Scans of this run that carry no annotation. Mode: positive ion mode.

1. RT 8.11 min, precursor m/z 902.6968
strong (>30%): 815.6973 902.6948
medium (5-30%): 184.0730 844.6810

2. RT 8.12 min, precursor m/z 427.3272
strong (>30%): 427.3262
medium (5-30%): 162.9477 185.1177 264.2673 418.3215 418.8300
weak (<5%): 222.0254 240.0274 406.3365 418.8188

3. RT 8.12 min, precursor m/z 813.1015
strong (>30%): 184.0738 628.5378
medium (5-30%): 627.5361 650.6465 651.6503 795.6627 795.7235
weak (<5%): 632.6639 811.0422

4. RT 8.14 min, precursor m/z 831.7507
strong (>30%): 831.7518
medium (5-30%): 184.0732 651.6499 669.6578
weak (<5%): 650.6470 668.6547 813.7340

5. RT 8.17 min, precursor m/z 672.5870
strong (>30%): 654.6183 655.5638
medium (5-30%): 264.2689 313.2529 387.2903 637.5560
weak (<5%): 290.2813 361.2763 389.3012 636.6099

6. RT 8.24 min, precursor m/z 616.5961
strong (>30%): 581.5470 616.5993
medium (5-30%): 250.2527 264.2666 598.5919
weak (<5%): 282.2788 313.2727 599.5650

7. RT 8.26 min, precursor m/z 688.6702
strong (>30%): 341.3064 671.5634
medium (5-30%): 59.0640 313.2530 387.2911 503.3052 653.5323 653.5537 671.5356
weak (<5%): 393.2996

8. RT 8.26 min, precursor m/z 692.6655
strong (>30%): 413.2655 414.2697 577.5209 692.6604
medium (5-30%): 59.0621 301.1396 302.1464 657.5767 675.5842
weak (<5%): 675.5026

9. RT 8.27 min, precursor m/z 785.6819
strong (>30%): 530.4319 768.6577
medium (5-30%): 512.4202 600.5098 767.6544

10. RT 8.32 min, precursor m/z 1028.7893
strong (>30%): 575.5039 1028.7842
medium (5-30%): 339.2896 577.5231 603.5343 834.6821 1011.7429 1011.7750
weak (<5%): 993.7561

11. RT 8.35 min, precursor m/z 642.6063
strong (>30%): 607.5584 642.5994
medium (5-30%): 313.2722 314.2764 315.2805 341.3003 367.3174 368.3250 369.3279 625.5780

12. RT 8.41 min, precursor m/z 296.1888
strong (>30%): 149.0231
medium (5-30%): 205.0853 279.1583

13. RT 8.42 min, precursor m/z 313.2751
strong (>30%): 313.2739
medium (5-30%): 91.0551 149.0222 205.0856
weak (<5%): 57.0726 71.0868 95.0859 239.0660 239.2337 257.2462

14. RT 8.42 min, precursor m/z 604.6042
strong (>30%): 264.2682
medium (5-30%): 252.2679 282.2795 574.5903 586.5928
weak (<5%): 340.3568

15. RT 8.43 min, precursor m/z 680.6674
strong (>30%): 680.6652
medium (5-30%): 59.0629 604.6040 607.3928 663.4539
weak (<5%): 264.2680 495.2666 551.3307 620.5057 622.6204

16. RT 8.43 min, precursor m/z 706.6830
strong (>30%): 706.6816
medium (5-30%): 59.0632 630.6207
weak (<5%): 264.2683 605.6104 612.6094 648.6285 704.4238

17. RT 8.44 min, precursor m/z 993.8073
strong (>30%): 413.2665 603.5324
medium (5-30%): 577.5261

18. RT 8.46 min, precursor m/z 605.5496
strong (>30%): 264.2686 265.2712 587.5930
medium (5-30%): 252.2674 253.2709 282.2772 283.2823 575.5911

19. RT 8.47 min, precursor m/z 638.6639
strong (>30%): 280.3217 339.2894 603.5363 620.6550 638.6564
medium (5-30%): 59.0629 298.3318 523.4720 602.6436 621.5578

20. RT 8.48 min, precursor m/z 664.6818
strong (>30%): 280.3216 646.6697
medium (5-30%): 496.2639 549.4883 552.3297 608.3864 628.6613 629.5348 647.5729 647.6707

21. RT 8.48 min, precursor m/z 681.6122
strong (>30%): 59.0628 608.3975 664.4582
medium (5-30%): 264.2691 495.2617 496.2680 552.3339 604.6053 605.6024
weak (<5%): 622.6038

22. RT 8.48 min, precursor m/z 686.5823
strong (>30%): 149.0221 391.2846 686.5909
medium (5-30%): 167.0326 205.0857 279.1580 604.5354

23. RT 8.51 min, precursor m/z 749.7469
strong (>30%): 749.7459
medium (5-30%): 102.1279 630.6175 632.6443 648.6353
weak (<5%): 88.1148 184.0743 608.5207 731.6354 732.6188

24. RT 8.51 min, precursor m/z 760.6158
strong (>30%): 184.0733
medium (5-30%): 281.0538 282.0508 313.2713 369.3386 397.3710 448.3522 575.5063 619.6014

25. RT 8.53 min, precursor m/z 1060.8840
strong (>30%): 670.6088 1060.8831
medium (5-30%): 413.2671

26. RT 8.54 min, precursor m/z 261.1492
strong (>30%): 98.9757 140.0033
medium (5-30%): 54.9908 99.9783 141.0038 160.0334 160.0395 200.0569 201.0601 244.1952

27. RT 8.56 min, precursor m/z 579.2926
strong (>30%): 301.1411
medium (5-30%): 579.2947

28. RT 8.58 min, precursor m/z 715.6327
strong (>30%): 715.6292
medium (5-30%): 59.0636 600.4968 614.6157 630.5319
weak (<5%): 437.1956 633.5640 655.5089 697.6812 698.5783

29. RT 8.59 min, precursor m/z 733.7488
strong (>30%): 102.1272 184.0743 632.6284
medium (5-30%): 59.0633 185.0744 632.6637 634.6665 646.6339 673.5477 715.5908

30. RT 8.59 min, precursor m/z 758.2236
strong (>30%): 758.2230
medium (5-30%): 281.0522 341.0185 415.0398 429.0915 503.1069
weak (<5%): 184.0745 207.0341 221.0839 355.0710

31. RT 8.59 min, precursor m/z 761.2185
strong (>30%): 761.2233
medium (5-30%): 184.0726 576.5054
weak (<5%): 185.0764 281.0512 342.0212 357.0660 504.1087 505.1030 506.1089

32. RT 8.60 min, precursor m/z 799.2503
strong (>30%): 799.2496
medium (5-30%): 59.0636 149.0219 184.0726 391.2870 392.2953 739.4456 781.6683
weak (<5%): 392.2747 614.5477

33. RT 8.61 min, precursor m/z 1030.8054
strong (>30%): 577.5185 1030.7969
medium (5-30%): 339.2906 603.5379 651.5297 995.7626 1013.7822
weak (<5%): 605.5556

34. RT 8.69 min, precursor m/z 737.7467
strong (>30%): 737.7457
medium (5-30%): 102.1288 179.0018 552.5096 579.5414 618.6237 636.6404 684.5710 702.5787 720.7289

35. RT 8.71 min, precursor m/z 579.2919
strong (>30%): 301.1415
medium (5-30%): 579.2929

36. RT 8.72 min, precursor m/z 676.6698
strong (>30%): 417.3375 641.5883 659.5983
medium (5-30%): 343.2997 419.3530

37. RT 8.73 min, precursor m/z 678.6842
strong (>30%): 661.6048 678.6783
medium (5-30%): 418.3412 419.3431 580.5375 643.5931 660.6664
weak (<5%): 59.0626 563.5136 661.4459

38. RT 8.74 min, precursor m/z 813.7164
strong (>30%): 184.0723 628.5333 795.6874
medium (5-30%): 207.9978 530.4355 558.4710 627.5347 629.5488 633.6337 796.6949

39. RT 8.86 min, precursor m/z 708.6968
strong (>30%): 708.6971
medium (5-30%): 59.0634 632.6329
weak (<5%): 264.2691 614.6221 650.6469

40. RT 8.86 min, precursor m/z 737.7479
strong (>30%): 88.1134 737.7501
medium (5-30%): 632.6351 650.6465
weak (<5%): 264.2680 614.6268

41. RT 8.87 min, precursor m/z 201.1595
strong (>30%): 201.1593
medium (5-30%): 98.9760 99.9806 100.0779 100.9545 117.1006 118.9440 142.0879 159.1124 159.9736

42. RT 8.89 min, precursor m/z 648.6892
strong (>30%): 280.3227 648.6832
medium (5-30%): 264.2677 280.2634 630.6171 630.6858
weak (<5%): 268.3221 279.3212 298.3330 613.5956

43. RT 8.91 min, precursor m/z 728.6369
strong (>30%): 383.3312 728.6378
medium (5-30%): 693.6072 711.5826 711.6264
weak (<5%): 450.3664 587.5000 711.4819

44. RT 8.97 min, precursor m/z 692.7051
strong (>30%): 577.5182 692.7028
medium (5-30%): 59.0627 301.1411 302.1447 413.2656 414.2686
weak (<5%): 675.4941 675.7000

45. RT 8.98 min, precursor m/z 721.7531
strong (>30%): 397.2744 721.7543
medium (5-30%): 88.1129 580.5364 606.5528 634.6500 686.6184 704.6290
weak (<5%): 339.2905 422.3699

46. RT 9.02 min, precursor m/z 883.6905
strong (>30%): 883.7015
medium (5-30%): 793.6119
weak (<5%): 197.0792 235.0998 541.4558 592.4997 609.5109 729.5504 848.7294 851.6708

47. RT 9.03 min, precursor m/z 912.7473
strong (>30%): 912.7534
medium (5-30%): 549.4921 811.4063 877.7245
weak (<5%): 88.1125 558.4617 575.5033 623.4994 793.6030 895.7271

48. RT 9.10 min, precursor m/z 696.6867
strong (>30%): 696.6777
medium (5-30%): 581.5446 678.6790
weak (<5%): 297.2752 325.3103 579.5372 580.5410 623.3826 660.6767 679.6484

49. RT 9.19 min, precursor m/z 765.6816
strong (>30%): 580.5368 680.6174 765.6848
medium (5-30%): 59.0625 664.6462 683.6354 703.6102
weak (<5%): 624.5038 681.6190

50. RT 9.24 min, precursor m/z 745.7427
strong (>30%): 745.7383
medium (5-30%): 88.1132 604.5380
weak (<5%): 88.0765 184.0737 603.5292 630.5439 641.6287 679.6100 680.6225

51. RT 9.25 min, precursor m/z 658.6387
strong (>30%): 640.6288 658.6478
medium (5-30%): 360.3521

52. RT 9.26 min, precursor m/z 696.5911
strong (>30%): 661.6154 696.5982
medium (5-30%): 339.2905 397.3685 581.5390
weak (<5%): 59.0630 423.3847 425.3967 637.6723 679.6306

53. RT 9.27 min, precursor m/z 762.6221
strong (>30%): 577.5206 680.6231 762.6118
medium (5-30%): 184.0743 491.4071 519.4419 702.6076

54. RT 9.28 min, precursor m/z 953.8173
strong (>30%): 640.6304
medium (5-30%): 149.0233 205.0855 279.1607 675.6707
weak (<5%): 360.3547

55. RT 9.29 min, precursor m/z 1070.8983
strong (>30%): 680.6229 1070.8845
medium (5-30%): 413.2660
weak (<5%): 663.4333 663.4658 1012.8054 1012.8395 1034.9144 1034.9452 1053.8391

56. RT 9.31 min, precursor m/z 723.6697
strong (>30%): 88.1129 636.6671
medium (5-30%): 625.5197 663.4572 688.6398 723.6602
weak (<5%): 424.3847

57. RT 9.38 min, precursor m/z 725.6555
strong (>30%): 707.7090
medium (5-30%): 362.2761 666.4816 689.7007
weak (<5%): 361.2722 542.4960

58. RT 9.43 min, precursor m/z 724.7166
strong (>30%): 706.7087 724.7169
medium (5-30%): 361.2726
weak (<5%): 310.3085 328.3239 364.2600 583.5002 664.4514 688.6920

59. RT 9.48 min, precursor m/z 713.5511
strong (>30%): 713.5492
medium (5-30%): 197.0807 440.3807 468.4094 496.4514
weak (<5%): 411.3506 412.3495 439.3723 552.4912 580.5243

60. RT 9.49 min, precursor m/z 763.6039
strong (>30%): 578.5213 763.6000
weak (<5%): 184.0717 577.5244 731.5788

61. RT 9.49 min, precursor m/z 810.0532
strong (>30%): 537.4903 625.5198
medium (5-30%): 537.5341 551.5027 553.5345 751.5384 778.6458 792.6797 793.7166 793.7393

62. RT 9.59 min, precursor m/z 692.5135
strong (>30%): 413.2654 414.2679 577.5206
medium (5-30%): 301.1402 302.1451 692.5220

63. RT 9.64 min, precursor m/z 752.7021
strong (>30%): 479.4094 481.4254 493.4255 495.4389 507.4399 509.4562 521.4565 535.4702
medium (5-30%): 361.2734 549.4868

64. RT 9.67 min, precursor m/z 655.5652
strong (>30%): 655.5661
medium (5-30%): 255.2096 511.4519
weak (<5%): 159.1179 377.1298 551.5002 638.6215 653.4821

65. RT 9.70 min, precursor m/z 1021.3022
strong (>30%): 1021.3081
weak (<5%): 59.0623 743.7039 868.5386 880.8486 931.9064 992.0018 1003.8663 1003.9749 1004.8740

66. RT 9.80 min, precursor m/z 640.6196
strong (>30%): 640.6232
medium (5-30%): 353.3461 367.3585 381.3716 395.3931 521.5334 605.5370
weak (<5%): 339.2878 341.3028 605.6258

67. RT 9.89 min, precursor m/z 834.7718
strong (>30%): 547.4722 563.5250
medium (5-30%): 59.0632 523.4708 545.4564 561.4575 591.5602 747.4921 817.6794 817.7170

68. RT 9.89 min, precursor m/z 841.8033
strong (>30%): 841.8126
medium (5-30%): 656.5724
weak (<5%): 523.4760 552.5148 567.5618 759.6469 768.7139 823.7394 824.7360 839.9868

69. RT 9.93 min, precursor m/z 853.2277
strong (>30%): 548.7732 853.2366
medium (5-30%): 549.7827 612.8818 613.8938
weak (<5%): 551.5081 552.5157 564.5375 578.5204 818.6819

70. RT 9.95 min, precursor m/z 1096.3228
strong (>30%): 1096.3306
weak (<5%): 59.0618 706.6092 818.7362 926.7399 1001.8058 1036.5790 1052.5652 1061.9205 1078.9298

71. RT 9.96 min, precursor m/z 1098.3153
strong (>30%): 1098.3229
weak (<5%): 59.0642 820.7297 874.7192 1038.7999 1040.9200 1045.7229 1054.6589 1063.8853 1080.9314

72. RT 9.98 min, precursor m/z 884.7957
strong (>30%): 539.5269 867.7441
medium (5-30%): 537.4861 562.4923 563.4951 595.4692 612.4993 613.5148 625.5116 639.5578

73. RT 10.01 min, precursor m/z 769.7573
strong (>30%): 495.4410 496.4445 523.4720 524.4752
medium (5-30%): 551.5028 552.5071

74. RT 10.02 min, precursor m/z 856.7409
strong (>30%): 856.7494
medium (5-30%): 523.4730 535.4671 537.4914 583.5255 597.4964 611.5598 774.6664 821.7514 839.7447

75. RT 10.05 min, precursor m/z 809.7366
strong (>30%): 521.4570 536.5057 537.5193 538.5228 550.4909 564.5383
medium (5-30%): 510.4904 523.4703 535.5019 566.5517

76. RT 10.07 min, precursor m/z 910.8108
strong (>30%): 910.8079
medium (5-30%): 565.5394 639.5655 825.6940 875.8035 893.7883
weak (<5%): 563.5343 621.4895 637.5622 828.7031

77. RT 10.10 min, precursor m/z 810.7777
strong (>30%): 810.7717
medium (5-30%): 521.4566 537.5043 539.5250 565.5435 567.5576
weak (<5%): 523.4730 538.4966 550.4934 551.4913

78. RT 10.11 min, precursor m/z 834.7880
strong (>30%): 563.5329 834.7807
medium (5-30%): 535.5023 547.4740 561.5187 575.5045
weak (<5%): 537.5154 562.5115 576.5076 817.7457

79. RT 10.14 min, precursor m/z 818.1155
strong (>30%): 545.4529 547.4627 547.4811 633.5740 633.6088 760.5749 760.6076 800.8134 801.7988 801.8453

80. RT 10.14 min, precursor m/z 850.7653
strong (>30%): 850.7709
medium (5-30%): 549.4799 550.4813 551.4948 576.5008 577.5114 578.5130 579.5173
weak (<5%): 575.4974 833.7437

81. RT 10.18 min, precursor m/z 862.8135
strong (>30%): 563.5182 565.5413 573.4888 575.5035 591.5547 845.7662
medium (5-30%): 567.5572 589.4871 589.5372 827.7614

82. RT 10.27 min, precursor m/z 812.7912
strong (>30%): 523.4716 539.5251 567.5569 812.7910
medium (5-30%): 524.4741 538.5212
weak (<5%): 553.5140 566.5493

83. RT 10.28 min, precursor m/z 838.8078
strong (>30%): 549.4880 565.5416 567.5571 838.8069
medium (5-30%): 539.5269 550.4918 551.5049 564.5376 566.5537 593.5738

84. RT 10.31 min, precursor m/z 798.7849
strong (>30%): 524.4758 525.4788 552.5071 553.5102
medium (5-30%): 523.4717 551.5040 725.7010

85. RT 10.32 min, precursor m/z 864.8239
strong (>30%): 565.5413 575.5038 593.5732 864.8209
medium (5-30%): 564.5381 576.5083 577.5209 591.5587 847.7971
weak (<5%): 567.5588

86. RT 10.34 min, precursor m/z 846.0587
strong (>30%): 573.4849 575.5003
medium (5-30%): 547.4685 549.4836 551.5101 577.5019 577.5232 579.5368 828.7845
weak (<5%): 575.5342

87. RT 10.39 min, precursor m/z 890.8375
strong (>30%): 591.5579 890.8319
medium (5-30%): 567.5493 593.5728 601.5190 603.5316 617.5685 873.8146
weak (<5%): 602.5228 855.7935

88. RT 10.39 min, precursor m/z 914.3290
strong (>30%): 609.8668 610.8732 611.8792 612.8860 914.3264
medium (5-30%): 608.8613 613.8920

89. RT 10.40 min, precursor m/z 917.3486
strong (>30%): 612.8853 613.8914 917.3465
medium (5-30%): 611.8803 614.8983

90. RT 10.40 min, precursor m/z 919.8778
strong (>30%): 613.8922 614.8955 615.8980
medium (5-30%): 616.9018
weak (<5%): 88.1129 612.8878

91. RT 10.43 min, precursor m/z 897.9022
strong (>30%): 551.5070 552.5057 577.5183 625.5202 815.7125 881.7620
medium (5-30%): 537.4832 579.5410 599.4958 624.5074

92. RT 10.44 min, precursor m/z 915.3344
strong (>30%): 610.8727 611.8787 612.8848 915.3328
medium (5-30%): 609.8667 613.8916
weak (<5%): 614.8953

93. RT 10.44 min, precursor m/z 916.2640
strong (>30%): 611.8787 612.8854 613.8918
medium (5-30%): 610.8734 614.8957

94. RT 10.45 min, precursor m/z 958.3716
strong (>30%): 958.3742
medium (5-30%): 88.1129 611.5401 941.7938
weak (<5%): 59.0623 102.1288 563.4984 637.5657 699.5386 701.5499

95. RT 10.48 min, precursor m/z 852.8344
strong (>30%): 551.5034 552.5062 553.5086 577.5186 578.5214 579.5244
medium (5-30%): 835.7672

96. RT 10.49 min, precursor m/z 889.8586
strong (>30%): 589.5185 590.5228 604.5388
medium (5-30%): 578.5208 592.5385 603.5338 616.5383 872.7727
weak (<5%): 576.5083

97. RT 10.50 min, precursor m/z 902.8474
strong (>30%): 552.5062 553.5112 628.5376 629.5412 885.7828
medium (5-30%): 551.5031 579.5235 581.5458 603.5291 627.5294

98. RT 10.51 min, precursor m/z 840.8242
strong (>30%): 551.5019 567.5554 840.8220
medium (5-30%): 552.5067 566.5537

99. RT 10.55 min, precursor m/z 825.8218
strong (>30%): 551.5019 552.5056
weak (<5%): 239.2373

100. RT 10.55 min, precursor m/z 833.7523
strong (>30%): 551.5030 577.5183 833.7585

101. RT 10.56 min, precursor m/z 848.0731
strong (>30%): 549.4832 575.4972 577.5178
medium (5-30%): 547.4609 551.5057 562.5328 603.5488 831.7375
weak (<5%): 547.4999 566.5437

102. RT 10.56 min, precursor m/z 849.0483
strong (>30%): 549.4848 575.5023 577.5170
medium (5-30%): 550.4926 551.5028 576.5087 578.5175 603.5282

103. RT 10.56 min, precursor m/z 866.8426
strong (>30%): 567.5559 577.5184 593.5715 866.8357
medium (5-30%): 566.5502 578.5224 592.5663

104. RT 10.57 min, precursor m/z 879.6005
strong (>30%): 578.5226 579.5251 580.5280 604.5394 605.5423 606.5450
medium (5-30%): 577.5187 603.5344 862.7852

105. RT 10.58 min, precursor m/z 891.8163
strong (>30%): 592.5685 603.5345
medium (5-30%): 59.0629 591.5503 593.5737 604.5339

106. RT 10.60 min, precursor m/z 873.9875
strong (>30%): 575.5031 603.5361
medium (5-30%): 551.5085 552.5084 577.5281 600.5069 601.5099 615.5568 616.5580 856.7747

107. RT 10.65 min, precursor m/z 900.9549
strong (>30%): 553.5765 579.5346 627.5359
medium (5-30%): 287.2359 313.2728 599.5040 601.5162 611.5401 883.7677 883.8075

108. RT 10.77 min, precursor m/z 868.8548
strong (>30%): 567.5568 579.5351 595.5883 868.8538
medium (5-30%): 551.5027 580.5380
weak (<5%): 566.5508 594.5814

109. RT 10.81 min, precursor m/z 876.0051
strong (>30%): 575.5355 576.5398 577.5200 603.5352
medium (5-30%): 589.5573 590.5502 602.5394 604.5396 858.8000

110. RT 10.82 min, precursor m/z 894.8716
strong (>30%): 595.5870 894.8597
medium (5-30%): 577.5203 593.5718 594.5611 605.5522 621.5901
weak (<5%): 578.5182 606.5521 620.5668

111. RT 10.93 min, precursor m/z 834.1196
strong (>30%): 563.5382 577.5217
medium (5-30%): 535.4866 535.5161 549.4844 561.5219 575.4988 578.5981 747.4890 816.8409

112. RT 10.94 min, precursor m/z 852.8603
strong (>30%): 551.5048 553.5780 563.5408 579.5370
medium (5-30%): 552.5117 564.5446 577.5211 578.5244 593.5735 835.8323

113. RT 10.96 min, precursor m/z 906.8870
strong (>30%): 551.5037 577.5192 579.5348 605.5494 607.5646 633.5804
medium (5-30%): 606.5562 889.8227

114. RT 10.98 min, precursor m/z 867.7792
strong (>30%): 867.7872
medium (5-30%): 579.5350 580.5381
weak (<5%): 578.5401 594.5919

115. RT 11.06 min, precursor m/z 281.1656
strong (>30%): 149.0224 150.0257 151.0276
medium (5-30%): 206.0889 207.0918 281.1646
weak (<5%): 205.0826

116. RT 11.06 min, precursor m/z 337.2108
strong (>30%): 59.0626 337.2129
weak (<5%): 279.0938

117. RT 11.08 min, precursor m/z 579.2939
strong (>30%): 301.1418
medium (5-30%): 579.2949

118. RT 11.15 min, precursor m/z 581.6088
strong (>30%): 581.6092
medium (5-30%): 301.1436 302.1426 303.1476

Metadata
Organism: Mus musculus
This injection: treatment: adipocyte conditioned medium, palmitate + oleate; material: macrophages; method: QTOF positive mode; genotype: RAGE knockout
Dataset: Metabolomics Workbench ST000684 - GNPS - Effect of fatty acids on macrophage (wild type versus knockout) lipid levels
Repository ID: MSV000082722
